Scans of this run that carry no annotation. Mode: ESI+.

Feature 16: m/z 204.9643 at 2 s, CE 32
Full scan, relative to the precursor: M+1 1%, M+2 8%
84.9601 18
98.9757 18
113.1159 12
130.1423 14
149.0231 33
158.9689 12
158.9973 15
159.1204 10
172.9843 14
174.9541 51
176.9809 14
186.9289 21
187.0008 23
190.9566 18
190.9951 99
192.9640 100

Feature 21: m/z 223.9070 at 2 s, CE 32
55.9343 4
73.0470 7
175.9535 6
183.9116 21
191.0024 4
192.0029 7
193.9651 9
201.9221 11
205.9648 7
207.0332 12
208.0331 100
208.9598 4
209.0108 13
209.9665 6
210.0118 55

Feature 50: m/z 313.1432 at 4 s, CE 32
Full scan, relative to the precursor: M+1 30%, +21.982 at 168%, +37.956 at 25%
91.0540 72
149.0234 35
216.9118 12
281.0510 26
283.0269 17
285.8505 10
299.0609 100

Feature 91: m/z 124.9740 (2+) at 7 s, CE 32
78.9971 21
79.0541 21
80.0493 20
82.0651 25
88.9526 33
89.9401 21
92.8997 21
97.0069 33
97.0282 55
97.0399 25
97.0763 19
107.0609 26
108.0446 40
111.0237 59
115.9686 22
124.9744 100
128.9859 21
133.9797 57

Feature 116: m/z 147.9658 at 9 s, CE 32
53.9393 32
69.9334 17
70.9418 10
84.9600 47
90.9473 13
102.0914 17
103.9395 100
106.9912 12
111.0239 18
120.0567 17
121.0276 21
121.9500 44
125.0028 14
129.9467 18
130.0284 40
130.0856 17

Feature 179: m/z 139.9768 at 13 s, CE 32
74.0965 100
94.0652 4
96.0782 25
114.0888 17
116.9660 4
129.9855 5
130.9819 9

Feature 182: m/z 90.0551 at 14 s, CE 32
70.0652 6
71.9295 3
72.0808 100
72.9372 25

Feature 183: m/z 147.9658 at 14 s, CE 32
53.9395 28
69.9340 14
70.9425 17
84.0816 10
84.9596 33
102.0912 12
103.9396 100
111.0236 23
119.9451 14
121.0287 22
121.9509 41
129.9461 12
130.0294 49
130.0873 16
137.9559 13

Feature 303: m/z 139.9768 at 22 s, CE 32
74.0965 100
94.0644 4
96.0786 23
112.0390 3
114.0892 17
129.9866 3
130.9818 5

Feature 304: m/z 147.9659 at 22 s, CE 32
53.9394 29
69.9341 24
70.9418 13
84.9599 32
102.0911 19
103.9397 100
111.0234 34
119.9439 19
120.0568 17
121.0268 23
121.9501 39
129.9473 14
130.0284 41
130.0870 16
133.9412 13
139.0182 10

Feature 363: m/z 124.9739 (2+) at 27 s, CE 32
69.0335 16
79.0549 21
80.0497 16
82.0652 35
88.9528 42
89.9405 22
92.9007 27
97.0075 30
97.0275 54
97.0405 21
97.0645 25
107.0618 20
108.0444 32
111.0238 70
115.9682 17
124.9742 100
128.9867 20
133.9803 34

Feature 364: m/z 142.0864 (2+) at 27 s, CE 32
86.0602 16
96.0435 13
96.0807 39
97.0286 21
102.9482 19
114.0910 27
119.7902 14
124.0403 19
125.0241 25
128.9864 34
131.9827 26
132.9791 16
142.0875 100

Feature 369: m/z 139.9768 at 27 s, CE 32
74.0965 100
94.0653 3
96.0786 26
114.0889 18
116.9655 3
130.9818 6

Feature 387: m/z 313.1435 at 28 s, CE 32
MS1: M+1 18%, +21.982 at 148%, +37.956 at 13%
54.9602 8
91.0541 81
107.1336 9
149.0228 46
281.0518 15
283.0294 13
295.1982 15
299.0609 100

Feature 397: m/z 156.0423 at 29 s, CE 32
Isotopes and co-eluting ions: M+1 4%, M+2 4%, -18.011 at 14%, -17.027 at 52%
84.0807 7
84.9596 7
88.9527 6
91.9401 11
92.9482 9
110.0732 8
110.0958 6
110.9765 6
112.0527 8
114.0683 7
128.0695 16
128.1069 7
128.9867 16
130.0627 7
138.0555 7
138.9530 6
143.0019 8
156.0420 100

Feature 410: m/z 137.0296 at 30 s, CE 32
74.9530 78
81.0706 72
90.9482 45
91.0548 29
95.0852 54
100.9319 34
109.0647 35
118.9432 100
119.0488 27

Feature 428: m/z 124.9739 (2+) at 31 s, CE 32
69.0335 15
69.0454 15
79.0540 22
80.0492 16
81.0705 11
82.0652 20
88.9526 100
97.0283 39
97.0407 24
97.0642 13
97.0768 16
106.9625 11
107.0009 13
107.0608 16
108.0446 30
111.0238 39
124.9741 66
133.9794 28

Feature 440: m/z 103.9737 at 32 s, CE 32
58.0654 18
60.0810 100
68.9822 39
86.9926 36

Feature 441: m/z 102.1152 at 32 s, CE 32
56.9651 4
71.9520 11
84.9598 100
85.0283 9
87.0680 5

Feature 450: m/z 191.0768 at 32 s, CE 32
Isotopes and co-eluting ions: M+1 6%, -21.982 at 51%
191.0768 100

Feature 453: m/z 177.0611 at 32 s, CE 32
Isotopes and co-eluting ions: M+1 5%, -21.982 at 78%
90.9766 2
108.9476 1
177.0613 100

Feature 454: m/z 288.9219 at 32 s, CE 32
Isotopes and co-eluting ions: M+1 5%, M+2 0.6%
90.9767 100
220.9346 48

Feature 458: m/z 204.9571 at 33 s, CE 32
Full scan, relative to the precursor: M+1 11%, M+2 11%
90.9767 100
112.1119 3
113.1154 4
129.1383 4
130.1424 7

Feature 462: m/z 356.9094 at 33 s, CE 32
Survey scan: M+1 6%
90.9767 97
220.9343 100
288.9219 52

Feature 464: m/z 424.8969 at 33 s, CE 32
90.9767 91
106.9510 4
158.9642 3
220.9344 100
288.9215 69

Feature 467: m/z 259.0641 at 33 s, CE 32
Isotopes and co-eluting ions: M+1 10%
122.9247 35
191.0768 100

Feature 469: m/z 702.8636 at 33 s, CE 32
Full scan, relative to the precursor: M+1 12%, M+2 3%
90.9767 39
158.9641 45
226.9513 100
294.9389 7
362.9262 25
430.9144 10

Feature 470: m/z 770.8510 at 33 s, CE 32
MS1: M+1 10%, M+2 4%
90.9767 40
158.9641 45
226.9513 100
294.9384 6
362.9260 27
430.9139 16

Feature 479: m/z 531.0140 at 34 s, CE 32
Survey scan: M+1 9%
122.9247 5
191.0768 100
259.0648 7
327.0516 25

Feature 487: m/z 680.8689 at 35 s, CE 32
90.9769 100
106.9510 34
158.9646 55
164.9211 17
191.0793 19
226.9512 92
232.9084 60
242.9299 19
247.2666 13
272.9436 29
300.8978 51
368.8817 18
636.3539 14

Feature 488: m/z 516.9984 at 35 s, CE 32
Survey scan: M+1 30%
90.9769 5
106.9506 4
108.9485 12
158.9640 4
176.9379 9
177.0612 100
226.9517 6
242.9261 6
244.9244 22
245.0474 8
313.0357 30

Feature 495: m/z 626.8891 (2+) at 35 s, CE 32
90.9768 31
158.9643 41
216.9229 7
218.9201 69
226.9516 100
228.9565 4
286.9074 4
294.9389 4
354.8950 37
362.9267 9
422.8829 19

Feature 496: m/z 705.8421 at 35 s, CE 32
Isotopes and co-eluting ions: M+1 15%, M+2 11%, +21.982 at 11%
80.9479 14
90.9768 59
96.9213 12
106.9508 17
158.9641 55
174.9387 11
191.0770 22
216.9231 29
218.9193 8
226.9517 100
227.9555 6
228.9547 17
232.8969 13
242.9260 26
352.8947 11
362.9264 16
420.8867 8
430.9131 6

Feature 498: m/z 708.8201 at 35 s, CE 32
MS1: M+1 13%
80.9480 60
82.9449 22
90.9768 100
96.9220 50
106.9507 21
158.9641 65
174.9381 12
191.0774 11
206.8931 14
208.8914 14
216.9229 82
218.9205 28
226.9517 79
232.8972 84
242.9256 51
352.8961 13
368.8720 32
436.8579 14

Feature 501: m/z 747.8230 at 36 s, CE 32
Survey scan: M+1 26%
80.9479 62
82.9448 30
90.9767 100
96.9219 38
98.9191 15
120.0030 14
158.9643 71
191.0763 8
200.0403 11
206.8932 17
208.8905 14
216.9229 78
218.9197 40
222.8687 8
226.9511 84
227.9524 8
232.8971 18
234.8945 8

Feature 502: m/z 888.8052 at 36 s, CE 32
80.9479 84
82.9450 34
90.9768 100
96.9219 22
120.0036 13
158.9641 74
196.8658 13
198.8626 12
206.8943 28
208.8909 21
216.9226 100
218.9201 47
226.9514 100
256.8217 20
266.8495 13
344.8685 13
352.8991 14
412.8530 23

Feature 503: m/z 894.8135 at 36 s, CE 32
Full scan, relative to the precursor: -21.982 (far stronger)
80.9480 83
82.9448 28
90.9767 93
96.9218 38
98.9189 17
158.9640 63
196.8656 23
206.8939 39
208.8913 14
216.9230 100
218.9203 28
226.9519 63
232.8956 24
254.8235 25
256.8198 14
264.8525 19
380.7697 14
390.7984 15

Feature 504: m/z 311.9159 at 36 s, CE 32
71.9489 14
80.9479 100
135.9774 18
175.1047 26
176.0666 23
191.0771 90
196.8638 25

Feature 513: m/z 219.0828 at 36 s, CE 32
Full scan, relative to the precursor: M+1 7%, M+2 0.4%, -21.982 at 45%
82.9448 35
143.8143 12
159.0504 45
219.0847 100

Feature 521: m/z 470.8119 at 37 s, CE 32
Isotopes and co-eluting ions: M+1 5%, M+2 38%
80.9470 37
177.0247 100
233.0880 28
254.8230 23
302.7755 20

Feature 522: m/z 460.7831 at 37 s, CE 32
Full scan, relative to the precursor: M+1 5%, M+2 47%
55.2027 64
72.3870 70
83.5184 63
154.7738 74
177.0258 100
286.5572 64

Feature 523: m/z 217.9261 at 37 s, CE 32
52.8090 9
80.9479 23
82.9446 14
134.3164 11
134.7553 11
150.0140 100
183.5428 10

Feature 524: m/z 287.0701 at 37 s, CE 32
85.0856 31
104.1069 49
169.9861 100

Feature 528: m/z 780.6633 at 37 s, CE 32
66.4775 33
191.0414 100
229.7163 37
302.7862 67
600.5729 33

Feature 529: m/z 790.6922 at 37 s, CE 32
191.0401 100
316.8796 26
359.0897 26
392.1330 20

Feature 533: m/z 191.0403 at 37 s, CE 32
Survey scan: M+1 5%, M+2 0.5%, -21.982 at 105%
148.8387 2
173.0307 14
191.0403 100

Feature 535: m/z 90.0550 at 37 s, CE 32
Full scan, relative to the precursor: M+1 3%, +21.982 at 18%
72.0808 98
90.0550 100

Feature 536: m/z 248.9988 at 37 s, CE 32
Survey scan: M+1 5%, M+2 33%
54.4362 6
123.8778 7
191.0403 100

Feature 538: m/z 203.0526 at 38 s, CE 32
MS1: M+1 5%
129.1391 1
142.0187 1
203.0527 100

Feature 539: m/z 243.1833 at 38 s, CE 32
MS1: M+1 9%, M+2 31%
104.1071 100

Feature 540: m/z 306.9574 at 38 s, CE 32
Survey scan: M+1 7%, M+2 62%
178.0581 23
191.0406 100

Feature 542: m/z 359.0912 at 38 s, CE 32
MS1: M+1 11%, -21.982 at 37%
173.0305 4
191.0403 100
359.0916 8

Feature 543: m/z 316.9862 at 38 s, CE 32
58.4076 34
80.5185 34
154.8396 34
169.9868 100
191.0403 56

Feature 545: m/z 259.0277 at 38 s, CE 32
86.0965 4
87.1002 7
104.1071 65
105.1107 100
125.0000 17
126.0034 5
184.0735 6
185.0768 10

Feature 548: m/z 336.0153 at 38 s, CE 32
59.9912 98
91.0783 100
97.0967 99
141.0755 90

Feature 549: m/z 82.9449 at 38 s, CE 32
55.0182 35
55.0546 100
56.0498 35

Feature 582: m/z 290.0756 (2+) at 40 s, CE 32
73.0286 7
85.0288 6
131.0192 3
140.0226 6
143.0184 4
146.0234 6
152.0234 13
155.0285 8
158.9960 14
161.0287 11
170.0353 10
182.0334 19
191.0390 74
191.5412 8
200.0442 100
200.5462 13
201.0078 4
219.0173 8

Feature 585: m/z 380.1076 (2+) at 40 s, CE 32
56.1198 9
120.3089 9
182.0360 11
190.1548 9
191.0386 38
193.8409 10
200.0441 100
200.5481 9
264.4928 10
290.0766 14

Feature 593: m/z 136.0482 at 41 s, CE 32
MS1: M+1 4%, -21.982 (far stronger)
91.0544 25
136.0486 100

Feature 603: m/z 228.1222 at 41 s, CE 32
114.0661 72
115.0697 61
192.9816 41
193.9799 42
210.9923 38
211.9922 100

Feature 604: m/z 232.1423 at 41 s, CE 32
118.0868 100
119.0903 81
183.9678 30
213.9774 26
223.7908 23

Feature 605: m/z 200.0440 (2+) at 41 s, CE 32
73.0290 44
74.0962 42
85.0291 50
96.3102 28
98.9751 39
128.0225 31
131.0190 52
140.0236 35
146.0242 56
152.0229 47
155.3356 35
158.9971 100
161.0301 72
170.0336 45
181.9446 42
191.0379 52
200.0432 65
219.0230 40

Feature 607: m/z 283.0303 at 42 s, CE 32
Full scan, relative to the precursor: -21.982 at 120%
61.0400 5
73.0469 6
98.9757 10
144.9803 6
146.1183 12
158.9967 17
176.9698 11
205.0014 9
207.0261 5
225.0353 5
250.9712 13
265.0210 14
267.0018 34
268.9787 100

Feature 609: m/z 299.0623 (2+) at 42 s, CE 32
73.0470 2
265.0199 4
266.0219 1
267.0054 2
268.9926 1
281.0511 24
282.0518 6
283.0347 11
284.0343 3
285.0270 4
299.0617 100
301.0596 22
302.0601 5

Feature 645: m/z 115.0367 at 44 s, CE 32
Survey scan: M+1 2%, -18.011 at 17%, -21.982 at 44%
70.0653 100

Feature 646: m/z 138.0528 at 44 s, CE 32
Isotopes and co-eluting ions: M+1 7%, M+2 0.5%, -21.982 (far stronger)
68.0231 1
92.0492 3
94.0654 2
138.0550 100

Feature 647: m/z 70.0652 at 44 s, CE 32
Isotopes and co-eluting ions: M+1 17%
68.0496 2
70.0652 100

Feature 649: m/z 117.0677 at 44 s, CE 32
70.0653 30
71.0688 100

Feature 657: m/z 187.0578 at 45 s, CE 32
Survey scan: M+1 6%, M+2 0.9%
52.0123 1
187.0578 100

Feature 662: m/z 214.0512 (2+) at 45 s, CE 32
60.0812 18
74.0060 100
76.0215 39
84.0440 29
120.0113 78
130.0504 43
130.5389 26
146.5252 81
153.5421 19
162.0215 49
175.0448 31
177.0328 31
179.0485 73
183.9120 37
184.0486 70
193.0546 21
233.0596 45
308.0895 28

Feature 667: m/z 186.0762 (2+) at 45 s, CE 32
60.0811 20
69.0333 4
84.0443 4
98.0597 3
114.0664 3
126.0547 16
127.0325 100
138.0550 19
144.0654 11
168.0658 5

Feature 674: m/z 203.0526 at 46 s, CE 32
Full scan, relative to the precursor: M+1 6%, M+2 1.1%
70.0652 4
72.9372 2
104.9640 5
114.0664 3
115.0690 3
129.8762 2
144.1024 7
203.0529 100

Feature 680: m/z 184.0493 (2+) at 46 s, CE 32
57.0336 65
69.0334 85
74.0964 78
75.0996 70
98.9746 32
122.7380 23
123.0203 32
124.9922 19
132.0255 23
138.0262 27
147.0327 20
153.0314 37
162.0362 23
175.0428 43
184.0514 82
203.0222 100
221.0329 90
263.0422 63

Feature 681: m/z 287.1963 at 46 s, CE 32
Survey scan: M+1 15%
144.1021 100
287.1955 4

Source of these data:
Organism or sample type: Homo sapiens
Instrument: Thermo Q Exactive HF-X Orbitrap
Sample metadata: material: NIST SRM 1950 blood plasma; run type: standard; chromatography: Reversed phase; Acquity UPLC HSS T3 C18 (100 x 2.1mm, 1.8um)
Project: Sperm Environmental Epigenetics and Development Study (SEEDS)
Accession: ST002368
